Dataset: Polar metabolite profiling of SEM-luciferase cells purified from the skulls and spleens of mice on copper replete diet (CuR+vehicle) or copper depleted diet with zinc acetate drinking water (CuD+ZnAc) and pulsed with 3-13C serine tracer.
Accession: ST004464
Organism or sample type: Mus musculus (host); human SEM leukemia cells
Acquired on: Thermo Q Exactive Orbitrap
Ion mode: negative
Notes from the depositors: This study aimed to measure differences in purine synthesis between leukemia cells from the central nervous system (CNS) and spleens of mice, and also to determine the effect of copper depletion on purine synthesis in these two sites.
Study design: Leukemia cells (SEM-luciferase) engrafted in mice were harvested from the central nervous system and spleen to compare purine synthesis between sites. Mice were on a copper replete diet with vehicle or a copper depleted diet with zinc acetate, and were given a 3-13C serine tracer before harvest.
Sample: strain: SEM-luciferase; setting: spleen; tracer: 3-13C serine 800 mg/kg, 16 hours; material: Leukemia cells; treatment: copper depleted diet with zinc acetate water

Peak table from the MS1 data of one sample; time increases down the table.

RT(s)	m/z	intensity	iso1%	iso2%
804	319.032	3.6e5	-	-
804	394.993	1.0e5	-	-
804	94.984	8.7e4	-	-
804	184.026	7.0e4	-	-
806	546.977	1.7e5	-	-
806	436.083	1.3e5	-	-
806	405.069	1.1e5	-	-
806	224.907	7.4e4	-	-
807	191.057	1.1e5	-	-
807	239.141	1.0e5	-	-
807	205.072	8.5e4	-	-
807	121.041	6.4e4	-	-
808	419.048	4.3e5	21	-
808	373.043	2.7e5	-	-
808	345.059	2.1e5	-	-
808	201.114	1.1e5	-	-
808	516.949	9.6e4	-	-
808	141.031	8.1e4	-	-
808	120.046	7.4e4	-	-
809	112.988	8.5e5	-	-
809	125.900	2.8e5	-	-
809	228.994	1.8e5	-	-
809	178.999	1.3e5	-	-
809	239.020	1.1e5	-	-
809	217.072	9.9e4	-	-
809	127.052	8.6e4	-	-
809	231.088	8.3e4	-	-
809	338.046	7.7e4	-	-
810	105.020	1.4e6	-	-
810	257.031	4.0e5	-	-
810	215.020	1.5e5	-	-
810	167.035	1.1e5	-	-
810	124.004	9.1e4	-	-
810	213.041	8.0e4	-	-
810	411.964	7.6e4	-	-
811	715.946	1.3e5	46	-
811	206.164	6.8e4	-	-
813	435.080	5.4e5	-	-
813	91.030	1.2e5	-	-
813	243.052	1.0e5	-	-
813	449.059	9.2e4	-	-
813	162.894	7.9e4	-	-
813	240.871	7.7e4	-	-
813	211.025	7.3e4	-	-
813	198.062	7.1e4	-	-
813	175.087	6.9e4	-	-
814	112.988	7.3e5	-	-
814	235.046	9.4e4	-	-
814	184.026	8.7e4	-	-
815	341.197	7.2e4	-	-
815	461.059	7.1e4	-	-
815	176.035	6.5e4	-	-
816	240.052	3.4e5	-	-
816	216.052	2.4e5	-	-
816	479.070	2.1e5	-	-
816	172.062	1.2e5	-	-
816	322.998	7.0e4	-	-
817	302.053	1.4e6	15	-
817	342.046	3.2e5	-	-
817	533.080	1.5e5	-	-
817	153.992	1.2e5	-	-
818	159.528	2.7e5	-	-
818	175.018	1.9e5	-	-
820	227.021	3.2e5	-	-
820	288.950	2.1e5	-	-
820	364.028	8.4e4	-	-
820	247.047	8.2e4	-	-
820	72.009	7.6e4	-	-
821	275.042	9.1e5	12	-
821	210.973	3.3e5	-	-
821	209.010	1.7e5	-	-
821	291.073	8.8e4	-	-
821	294.994	7.9e4	-	-
821	140.966	6.4e4	-	-
822	138.020	1.1e6	-	-
822	197.010	2.3e5	-	-
822	372.972	9.8e4	-	-
822	204.031	7.1e4	-	-
823	154.004	1.4e5	-	-
823	273.062	1.2e5	-	-
823	246.024	8.7e4	-	-
823	94.984	8.1e4	-	-
823	219.176	7.8e4	-	-
824	178.015	8.0e4	-	-
826	125.901	2.5e5	-	-
827	145.099	1.5e5	-	-
827	268.047	8.8e4	-	-
827	118.023	7.7e4	-	-
827	270.940	7.6e4	-	-
827	199.098	7.3e4	-	-
827	287.954	6.7e4	-	-
828	112.988	7.6e5	-	-
828	287.042	1.0e5	-	-
828	197.959	8.9e4	-	-
828	91.030	8.0e4	-	-
828	197.046	7.1e4	-	-
829	153.113	3.4e5	-	-
829	341.110	1.0e5	-	-
829	158.010	9.0e4	-	-
829	207.051	7.5e4	-	-
829	111.028	6.5e4	-	-
830	317.016	1.3e5	-	-
830	139.999	9.6e4	-	-
830	204.914	7.5e4	-	-
830	210.005	6.7e4	-	-
830	203.093	6.6e4	-	-
830	120.046	6.6e4	-	-
831	153.991	1.4e5	-	-
831	183.000	9.0e4	-	-
831	228.161	8.9e4	-	-
831	95.014	8.8e4	-	-
831	103.040	7.5e4	-	-
831	285.208	7.4e4	-	-
831	320.897	6.9e4	-	-
833	273.026	3.7e5	-	-
833	271.010	2.0e5	-	-
833	271.229	6.8e4	-	-
834	238.977	8.3e4	-	-
834	184.062	8.1e4	-	-
835	170.995	1.4e5	-	-
835	182.046	9.7e4	-	-
835	174.955	8.8e4	-	-
835	223.025	8.7e4	-	-
835	110.036	8.2e4	-	-
836	259.010	2.6e5	-	-
836	265.021	7.6e4	-	-
836	206.047	7.2e4	-	-
836	269.249	6.8e4	-	-
837	125.900	2.5e5	-	-
837	175.034	2.1e5	-	-
837	154.004	1.4e5	-	-
837	241.036	1.1e5	-	-
837	130.015	8.7e4	-	-
837	395.048	6.6e4	-	-
838	563.951	1.1e5	-	-
838	369.009	1.0e5	-	-
838	366.988	9.2e4	-	-
838	438.938	8.7e4	-	-
838	94.984	7.4e4	-	-
838	155.072	7.1e4	-	-
838	157.062	6.9e4	-	-
838	365.038	6.7e4	-	-
840	197.978	2.9e5	-	-
840	197.980	2.6e5	-	-
840	319.014	2.5e5	-	-
840	531.977	1.8e5	-	-
840	215.093	8.1e4	-	-
840	215.129	6.8e4	-	-
840	131.072	6.6e4	-	-
840	166.958	6.5e4	-	-
841	333.048	4.4e5	-	-
841	331.032	4.0e5	19	-
841	285.026	3.2e5	-	-
841	175.018	1.9e5	-	-
841	562.973	1.3e5	-	-
841	165.031	9.3e4	-	-
841	351.058	8.7e4	-	-
841	534.959	8.2e4	-	-
841	140.012	8.0e4	-	-
841	169.051	8.0e4	-	-
841	213.041	7.6e4	-	-
841	276.037	6.7e4	-	-
842	186.114	6.9e4	-	-
843	335.009	8.9e4	-	-
843	196.026	7.5e4	-	-
843	91.040	7.2e4	-	-
843	276.933	6.8e4	-	-
844	112.988	7.0e5	-	-
844	175.018	1.9e5	-	-
844	396.997	9.2e4	-	-
844	283.192	6.6e4	-	-
846	153.991	1.5e5	-	-
846	281.152	9.6e4	-	-
846	100.012	9.3e4	-	-
846	139.976	7.2e4	-	-
847	136.863	7.5e4	-	-
847	229.072	6.9e4	-	-
848	199.025	8.5e4	-	-
848	220.147	6.7e4	-	-
849	193.036	8.0e4	-	-
849	200.009	7.6e4	-	-
850	442.934	2.7e5	-	-
850	200.998	1.9e5	-	-
850	349.043	1.4e5	-	-
850	178.015	8.2e4	-	-
850	120.046	8.0e4	-	-
850	199.062	8.0e4	-	-
850	207.052	8.0e4	-	-
850	185.119	7.2e4	-	-
851	192.031	8.3e4	-	-
851	204.031	7.6e4	-	-
851	417.069	7.3e4	-	-
851	182.046	6.8e4	-	-
851	130.999	6.7e4	-	-
851	329.016	6.4e4	-	-
853	541.069	1.6e5	-	-
853	154.004	1.3e5	-	-
853	140.983	9.3e4	-	-
854	197.997	2.3e5	-	-
854	206.046	9.4e4	-	-
854	394.993	8.6e4	-	-
854	206.164	8.5e4	-	-
854	315.037	7.9e4	-	-
854	443.936	7.6e4	-	-
854	199.098	7.2e4	-	-
854	210.983	6.7e4	-	-
854	197.912	6.6e4	-	-
854	180.959	6.3e4	-	-
854	228.161	6.3e4	-	-
855	125.900	2.4e5	-	-
855	431.048	1.6e5	-	-
855	94.983	8.1e4	-	-
855	270.940	7.4e4	-	-
855	154.994	6.9e4	-	-
855	149.025	6.4e4	-	-
856	216.052	8.9e4	-	-
856	238.978	7.0e4	-	-
856	383.048	6.4e4	-	-
860	131.083	1.0e5	-	-
860	184.062	8.6e4	-	-
860	91.040	7.6e4	-	-
861	241.072	7.4e4	-	-
861	220.937	6.8e4	-	-
862	111.009	1.9e6	-	-
862	173.105	4.5e5	-	-
862	106.041	2.2e5	-	-
862	293.140	9.5e4	-	-
863	183.113	2.3e6	-	-
863	112.988	6.9e5	-	-
863	175.033	1.7e5	-	-
863	154.004	1.2e5	-	-
863	186.041	9.2e4	-	-
863	165.031	7.0e4	-	-
863	245.088	6.4e4	-	-
864	138.094	3.2e5	-	-
864	205.095	1.9e5	-	-
864	285.208	7.6e4	-	-
864	203.020	7.0e4	-	-
866	254.982	9.1e5	8	-
866	125.900	2.5e5	-	-
866	196.977	9.8e4	-	-
866	155.072	7.7e4	-	-
867	182.110	9.3e4	-	-
867	183.030	7.8e4	-	-
867	320.897	7.4e4	-	-
867	240.052	7.0e4	-	-
867	268.047	6.8e4	-	-
868	127.004	2.0e6	-	-
868	252.967	8.5e4	-	-
868	170.046	7.1e4	-	-
868	130.015	7.0e4	-	-
869	116.929	1.4e6	-	-
869	117.929	1.9e5	-	-
869	274.951	1.6e5	-	-
869	337.332	9.9e4	-	-
869	231.088	6.5e4	-	-
870	124.988	9.0e4	-	-
870	271.229	8.6e4	-	-
870	140.012	6.7e4	-	-
870	182.995	6.3e4	-	-
871	277.057	2.3e5	-	-
871	259.047	2.3e5	-	-
871	197.996	2.1e5	-	-
871	238.978	7.7e4	-	-
871	131.072	6.9e4	-	-
871	211.026	6.6e4	-	-
873	96.970	1.6e6	-	-
873	112.937	1.3e5	-	-
873	139.040	7.9e4	-	-
873	208.026	6.8e4	-	-
874	134.895	4.2e5	-	-
874	175.033	1.6e5	-	-
874	546.977	1.4e5	-	-
874	154.981	6.6e4	-	-
874	135.895	6.4e4	-	-
875	272.985	8.5e4	-	-
875	271.010	7.3e4	-	-
875	199.025	6.9e4	-	-
876	80.965	1.3e6	-	-
876	193.036	8.7e4	-	-
876	214.072	6.5e4	-	-
877	127.004	2.0e6	-	-
877	111.009	2.0e6	-	-
877	138.020	1.1e6	-	-
877	112.988	6.6e5	-	-
877	325.912	1.2e5	-	-
877	216.982	7.4e4	-	-
877	240.052	7.0e4	-	-
878	273.943	7.7e4	-	-
878	229.036	7.6e4	-	-
878	155.989	6.9e4	-	-
880	121.041	7.8e4	-	-
880	91.040	7.3e4	-	-
881	229.977	1.3e6	9	6
881	426.956	8.6e4	-	-
881	184.026	7.2e4	-	-
881	74.007	6.5e4	-	-
882	254.016	7.0e5	-	-
882	185.987	5.6e5	-	-
882	136.892	1.4e5	-	-
882	213.041	7.0e4	-	-
883	197.997	2.3e5	-	-
883	154.004	1.4e5	-	-
883	290.946	9.6e4	-	-
883	367.008	8.3e4	-	-
883	341.110	7.2e4	-	-
883	183.000	7.2e4	-	-
883	322.999	6.9e4	-	-
884	336.021	7.3e4	-	-
884	216.910	6.9e4	-	-
886	111.009	2.0e6	-	-
886	99.009	1.4e6	-	-
886	109.030	7.1e4	-	-
886	207.051	6.6e4	-	-
887	381.971	2.1e5	-	-
887	175.017	1.7e5	-	-
887	357.468	1.1e5	-	-
887	201.114	8.1e4	-	-
887	281.151	7.6e4	-	-
887	127.077	7.2e4	-	-
887	193.992	6.6e4	-	-
887	289.021	6.4e4	-	-
888	112.988	6.1e5	-	-
888	239.020	6.7e4	-	-
888	140.978	6.4e4	-	-
888	243.180	6.3e4	-	-
889	125.900	1.9e5	-	-
890	220.937	8.0e4	-	-
891	373.043	2.3e5	-	-
891	229.995	8.1e4	-	-
891	276.932	6.6e4	-	-
891	198.062	6.5e4	-	-
893	216.016	8.0e4	-	-
893	209.003	7.5e4	-	-
893	203.093	7.1e4	-	-
893	269.249	6.6e4	-	-
893	131.072	6.4e4	-	-
894	136.004	7.3e4	-	-
895	182.046	9.2e4	-	-
896	138.020	9.4e5	-	-
896	197.997	2.1e5	-	-
896	155.035	7.8e4	-	-
896	341.197	7.5e4	-	-
896	150.020	7.2e4	-	-
896	197.010	7.0e4	-	-
896	160.026	6.8e4	-	-
896	531.977	6.7e4	-	-
897	204.914	7.9e4	-	-
899	219.969	6.9e4	-	-
900	198.000	9.5e4	-	-
900	164.989	7.3e4	-	-
901	236.005	2.0e5	-	-
901	216.052	8.3e4	-	-
901	285.208	6.6e4	-	-
902	125.900	1.9e5	-	-
902	186.114	7.6e4	-	-
902	417.069	7.0e4	-	-
903	138.020	9.4e5	-	-
903	390.983	8.9e4	-	-
903	94.984	8.1e4	-	-
903	394.993	7.9e4	-	-
903	192.031	7.8e4	-	-
903	140.966	7.6e4	-	-
903	72.009	7.1e4	-	-
904	235.122	1.0e5	-	-
904	124.004	7.1e4	-	-
904	163.041	6.6e4	-	-
906	254.982	6.2e5	-	-
906	153.992	1.1e5	-	-
906	136.863	8.3e4	-	-
906	204.031	7.7e4	-	-
906	169.099	7.6e4	-	-
907	197.978	2.1e5	-	-
907	197.980	1.5e5	-	-
907	120.046	7.2e4	-	-
907	179.047	6.5e4	-	-
908	175.018	1.3e5	-	-
908	158.010	7.3e4	-	-
908	165.031	7.1e4	-	-
908	207.052	6.5e4	-	-
909	189.005	6.7e4	-	-
909	140.983	6.7e4	-	-
910	311.881	1.9e5	-	-
910	197.996	1.6e5	-	-
911	111.009	2.0e6	-	-
911	117.020	1.4e6	-	-
911	313.879	1.4e5	-	-
911	369.005	1.3e5	-	-
911	191.057	9.1e4	-	-
911	104.036	8.0e4	-	-
911	228.161	6.3e4	-	-
914	292.983	8.7e4	-	-
914	105.976	6.6e4	-	-
915	138.020	1.2e6	-	-
915	197.997	1.9e5	-	-
915	246.024	7.0e4	-	-
915	194.940	6.7e4	-	-
915	238.977	6.3e4	-	-
916	105.020	1.2e6	-	-
916	426.956	9.8e5	23	-
